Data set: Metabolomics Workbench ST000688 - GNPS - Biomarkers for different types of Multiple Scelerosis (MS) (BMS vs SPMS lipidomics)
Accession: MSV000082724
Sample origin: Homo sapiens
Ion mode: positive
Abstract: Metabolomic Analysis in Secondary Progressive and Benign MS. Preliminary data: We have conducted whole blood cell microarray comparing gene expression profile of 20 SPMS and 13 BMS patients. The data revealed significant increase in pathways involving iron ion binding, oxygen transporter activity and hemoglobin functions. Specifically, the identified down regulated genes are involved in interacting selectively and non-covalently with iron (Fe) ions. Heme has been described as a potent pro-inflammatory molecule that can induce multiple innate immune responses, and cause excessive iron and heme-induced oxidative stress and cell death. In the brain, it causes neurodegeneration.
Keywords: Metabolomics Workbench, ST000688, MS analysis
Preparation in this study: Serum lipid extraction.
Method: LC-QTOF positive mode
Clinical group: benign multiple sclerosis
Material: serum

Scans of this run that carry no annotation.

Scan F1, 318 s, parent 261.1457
177.043 ... 58
160.036 ... 129
159.998 ... 37
159.035 ... 92
141.036 ... 69
141.004 ... 69
140.002 ... 478
116.985 ... 63
99.979 ... 291
98.975 ... 999

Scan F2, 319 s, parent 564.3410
564.342 ... 999
346.176 ... 677
303.165 ... 57
260.165 ... 478
219.174 ... 876
203.142 ... 31

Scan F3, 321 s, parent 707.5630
707.567 ... 999
648.492 ... 291
524.500 ... 162
518.491 ... 15
500.483 ... 20
494.491 ... 26

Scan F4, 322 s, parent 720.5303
720.532 ... 999
718.206 ... 11
691.497 ... 38
690.997 ... 69
681.434 ... 9
680.432 ... 34
654.416 ... 8
650.420 ... 9
636.399 ... 6
519.496 ... 20
518.494 ... 104
501.484 ... 17
500.483 ... 99
461.790 ... 27
346.011 ... 7
280.263 ... 14
262.253 ... 11
185.076 ... 5
184.073 ... 30
86.098 ... 5

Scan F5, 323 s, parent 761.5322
761.532 ... 999
740.460 ... 56
732.024 ... 282
731.521 ... 380
724.541 ... 199
723.540 ... 898
703.563 ... 188
702.560 ... 52
702.487 ... 137
701.986 ... 92
680.437 ... 61
665.471 ... 91
664.465 ... 347
650.418 ... 39
541.479 ... 47
540.473 ... 246
503.295 ... 70
473.283 ... 33
472.779 ... 60
463.772 ... 28
444.218 ... 87
185.076 ... 48
184.073 ... 262

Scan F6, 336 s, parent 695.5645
695.567 ... 999
693.346 ... 9
636.495 ... 266
580.537 ... 15
512.501 ... 172
506.491 ... 13
488.484 ... 16
482.491 ... 29

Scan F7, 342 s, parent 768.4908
768.493 ... 999
709.419 ... 254
585.426 ... 17
547.471 ... 8
184.072 ... 97
162.955 ... 34

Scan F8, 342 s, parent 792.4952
792.499 ... 999
776.535 ... 28
753.519 ... 42
752.512 ... 37
733.483 ... 23
733.420 ... 236
717.452 ... 56
609.450 ... 33
609.421 ... 21
593.452 ... 121
542.326 ... 63
490.290 ... 148
431.217 ... 48
409.175 ... 71
339.291 ... 61
185.089 ... 21
184.072 ... 566
146.981 ... 22
125.001 ... 22

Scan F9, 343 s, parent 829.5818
829.580 ... 999
822.475 ... 16
770.473 ... 24
769.487 ... 29
646.495 ... 8
645.483 ... 9
502.319 ... 8
450.302 ... 7
219.173 ... 29
184.072 ... 59

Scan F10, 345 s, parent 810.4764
810.476 ... 999
807.982 ... 21
802.539 ... 21
752.518 ... 554
751.591 ... 21
751.515 ... 33
751.486 ... 41
725.557 ... 63
693.443 ... 228
691.510 ... 30
669.544 ... 24
666.477 ... 46
650.430 ... 24
627.493 ... 33
569.449 ... 70
547.470 ... 33
185.076 ... 44
184.073 ... 304

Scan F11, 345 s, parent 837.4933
837.496 ... 999
779.539 ... 60
777.493 ... 30
752.565 ... 18
752.517 ... 529
720.457 ... 20
693.448 ... 76
596.471 ... 16
577.519 ... 56
569.456 ... 62
547.476 ... 16
184.076 ... 18

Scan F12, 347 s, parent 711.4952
652.466 ... 999
528.474 ... 584
488.481 ... 33

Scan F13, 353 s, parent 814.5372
814.539 ... 999
806.574 ... 60
756.550 ... 923
755.460 ... 75
703.566 ... 30
631.467 ... 82
627.531 ... 86
341.304 ... 37
184.073 ... 666

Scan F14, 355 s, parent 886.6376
886.639 ... 999
883.788 ... 8
703.572 ... 180
367.139 ... 10
184.073 ... 154

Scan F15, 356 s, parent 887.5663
887.561 ... 336
704.576 ... 409
703.573 ... 65
627.533 ... 999
341.305 ... 122
185.076 ... 43
184.073 ... 321

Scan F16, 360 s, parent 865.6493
865.639 ... 999
807.569 ... 221
806.564 ... 24
805.550 ... 49
794.568 ... 88
782.567 ... 55
780.546 ... 16
746.482 ... 12
622.485 ... 8
198.089 ... 19
184.073 ... 42
86.098 ... 47

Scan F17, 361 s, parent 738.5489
738.547 ... 999
726.558 ... 36
725.556 ... 117
710.596 ... 18
709.584 ... 10
693.497 ... 13
692.497 ... 26
679.508 ... 17
667.486 ... 16
666.484 ... 28
597.487 ... 316
568.507 ... 16
555.494 ... 10
542.489 ... 16
313.274 ... 27
184.074 ... 141

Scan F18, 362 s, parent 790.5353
790.536 ... 999
782.569 ... 25
778.532 ... 6
777.501 ... 6
752.575 ... 5
731.463 ... 149
607.470 ... 167
585.485 ... 13
502.331 ... 7
404.388 ... 29
369.351 ... 70
299.257 ... 5
184.073 ... 70
146.981 ... 12
124.999 ... 5
86.098 ... 5

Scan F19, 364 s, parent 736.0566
736.058 ... 999
734.250 ... 15
734.212 ... 15
733.679 ... 25
728.527 ... 11
709.467 ... 14
708.476 ... 14
707.023 ... 48
706.519 ... 60
683.444 ... 11
677.528 ... 200
676.525 ... 58
669.429 ... 14
641.306 ... 17
553.537 ... 117
552.534 ... 32
547.525 ... 23
546.515 ... 16
545.446 ... 42
529.514 ... 49
528.514 ... 24
523.470 ... 45
521.512 ... 14
520.515 ... 23
503.500 ... 43
502.492 ... 44
308.292 ... 22
184.071 ... 21

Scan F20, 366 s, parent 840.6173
840.617 ... 245
832.580 ... 30
782.569 ... 999
781.475 ... 36
657.476 ... 50
184.073 ... 203

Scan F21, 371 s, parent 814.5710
814.570 ... 999
806.567 ... 359
756.552 ... 26
755.508 ... 23
743.610 ... 11
631.515 ... 14
629.546 ... 83
184.073 ... 248
86.099 ... 14

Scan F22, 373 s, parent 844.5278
844.523 ... 999
841.803 ... 8
785.447 ... 207
773.592 ... 19
661.458 ... 20
623.505 ... 7
198.088 ... 7
184.072 ... 12
162.957 ... 9
86.097 ... 18

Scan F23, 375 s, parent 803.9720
801.958 ... 37
745.477 ... 999
621.484 ... 984
599.502 ... 85
184.073 ... 81
146.981 ... 56

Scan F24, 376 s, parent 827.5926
827.598 ... 999
804.551 ... 19
782.568 ... 168
769.479 ... 51
745.479 ... 35
644.530 ... 27
628.536 ... 21
621.481 ... 74
527.334 ... 27
465.347 ... 33
463.332 ... 32
185.075 ... 22
184.073 ... 516

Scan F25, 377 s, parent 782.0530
780.050 ... 138
496.339 ... 50
184.957 ... 77
184.073 ... 999
125.000 ... 86
86.098 ... 41

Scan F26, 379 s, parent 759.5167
757.129 ... 114
497.341 ... 31
185.075 ... 278
184.957 ... 79
184.073 ... 999
125.000 ... 86
86.098 ... 40

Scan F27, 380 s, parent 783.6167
781.048 ... 89
185.075 ... 408
184.073 ... 999
125.000 ... 63

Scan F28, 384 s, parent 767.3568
759.571 ... 286
758.566 ... 644
626.518 ... 374
582.539 ... 65
580.537 ... 34
185.077 ... 135
184.072 ... 999

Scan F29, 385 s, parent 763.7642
623.501 ... 276
622.485 ... 58
579.534 ... 999
188.083 ... 65
187.080 ... 210
186.077 ... 550
185.076 ... 445
184.073 ... 895

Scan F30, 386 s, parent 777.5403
777.542 ... 999
775.032 ... 11
772.508 ... 8
762.444 ... 5
737.438 ... 15
664.265 ... 18
649.923 ... 22
649.422 ... 55
637.425 ... 14
636.527 ... 6
605.549 ... 15
605.190 ... 6
576.510 ... 9
575.500 ... 60
521.304 ... 8
503.330 ... 28
502.327 ... 162
502.258 ... 6
490.296 ... 10
479.330 ... 15
478.329 ... 111
478.262 ... 9
443.256 ... 9
419.188 ... 6
362.174 ... 5
319.195 ... 5
185.077 ... 7
184.073 ... 48

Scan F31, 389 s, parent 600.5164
565.487 ... 450
314.274 ... 503
264.269 ... 999
262.249 ... 153
236.237 ... 581
203.176 ... 404

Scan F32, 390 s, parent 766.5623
625.519 ... 999
339.289 ... 91
184.073 ... 122

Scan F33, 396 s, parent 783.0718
185.076 ... 129
184.073 ... 999

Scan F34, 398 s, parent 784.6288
782.056 ... 117
496.337 ... 33
184.957 ... 38
184.073 ... 999
125.000 ... 76
86.098 ... 36

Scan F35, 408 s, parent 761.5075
759.137 ... 124
185.075 ... 342
184.957 ... 70
184.073 ... 999
125.000 ... 82
86.098 ... 38

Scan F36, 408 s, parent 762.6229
760.134 ... 84
186.077 ... 319
185.075 ... 551
184.073 ... 999
125.000 ... 59

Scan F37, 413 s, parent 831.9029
829.900 ... 31
773.508 ... 999
772.559 ... 111
649.514 ... 892
648.568 ... 93
627.534 ... 71
184.073 ... 117
146.981 ... 41

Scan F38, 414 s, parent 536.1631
536.164 ... 953
519.137 ... 304
503.106 ... 341
415.035 ... 325
341.018 ... 121
326.965 ... 166
299.060 ... 250
281.050 ... 999
265.019 ... 31
223.063 ... 44
221.084 ... 65
149.045 ... 70
147.065 ... 119
73.048 ... 33

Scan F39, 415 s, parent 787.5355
785.066 ... 110
185.075 ... 396
184.073 ... 999
125.000 ... 68

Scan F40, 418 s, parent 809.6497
809.644 ... 999
791.641 ... 14
750.510 ... 98
626.519 ... 75
604.537 ... 17
184.074 ... 459

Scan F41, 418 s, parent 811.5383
808.990 ... 113
185.076 ... 406
184.073 ... 999
125.000 ... 60

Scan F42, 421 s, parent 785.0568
785.068 ... 32
185.076 ... 100
184.073 ... 999

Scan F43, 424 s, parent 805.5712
805.571 ... 999
802.976 ... 12
765.467 ... 10
746.549 ... 6
746.518 ... 13
746.482 ... 8
668.306 ... 9
665.961 ... 7
665.452 ... 13
664.574 ... 7
664.265 ... 14
663.939 ... 18
663.436 ... 47
622.555 ... 12
622.491 ... 9
604.537 ... 6
603.531 ... 50
523.312 ... 5
521.302 ... 6
507.364 ... 11
506.358 ... 94
506.289 ... 8
504.339 ... 7
504.311 ... 8
503.328 ... 16
502.328 ... 120
185.077 ... 6
184.073 ... 29

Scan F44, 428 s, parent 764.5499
764.556 ... 999
742.572 ... 15
705.494 ... 34
623.539 ... 74
579.572 ... 25
579.530 ... 376
537.523 ... 13
404.325 ... 11
404.289 ... 24
387.287 ... 179
378.274 ... 63
361.275 ... 42
340.284 ... 29
269.245 ... 14
186.075 ... 46
185.076 ... 42
184.072 ... 119

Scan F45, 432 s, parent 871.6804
871.687 ... 999
868.891 ... 8
813.619 ... 221
812.614 ... 41
800.617 ... 105
433.366 ... 8
198.087 ... 23
184.073 ... 39
86.097 ... 37

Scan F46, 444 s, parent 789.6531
787.076 ... 71
185.076 ... 323
184.073 ... 999
125.000 ... 41

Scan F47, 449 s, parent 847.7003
817.602 ... 34
811.599 ... 46
810.594 ... 47
789.617 ... 999
788.610 ... 124
776.617 ... 182
198.088 ... 49
185.077 ... 63
184.073 ... 460
86.098 ... 95

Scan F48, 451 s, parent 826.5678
826.577 ... 999
767.497 ... 324
605.551 ... 19
185.076 ... 27
184.073 ... 530
162.956 ... 38

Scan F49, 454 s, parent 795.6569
736.560 ... 999
612.568 ... 572
184.073 ... 48

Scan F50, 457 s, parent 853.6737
853.672 ... 999
850.902 ... 9
836.609 ... 6
823.617 ... 6
810.600 ... 12
795.632 ... 56
794.600 ... 131
794.554 ... 6
794.515 ... 42
793.511 ... 20
775.535 ... 6
751.517 ... 6
736.575 ... 10
736.552 ... 23
670.609 ... 124
612.568 ... 5
184.073 ... 24
162.959 ... 7

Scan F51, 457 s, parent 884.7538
884.754 ... 999
876.574 ... 8
870.635 ... 6
855.158 ... 8
854.590 ... 23
826.656 ... 19
825.548 ... 26
825.520 ... 6
825.107 ... 6
824.665 ... 9
824.540 ... 26
813.684 ... 44
813.656 ... 52
797.613 ... 7
795.617 ... 9
765.528 ... 5
745.517 ... 7
701.549 ... 11
687.567 ... 17
603.543 ... 10
506.359 ... 6
198.088 ... 53
184.072 ... 9
86.098 ... 49
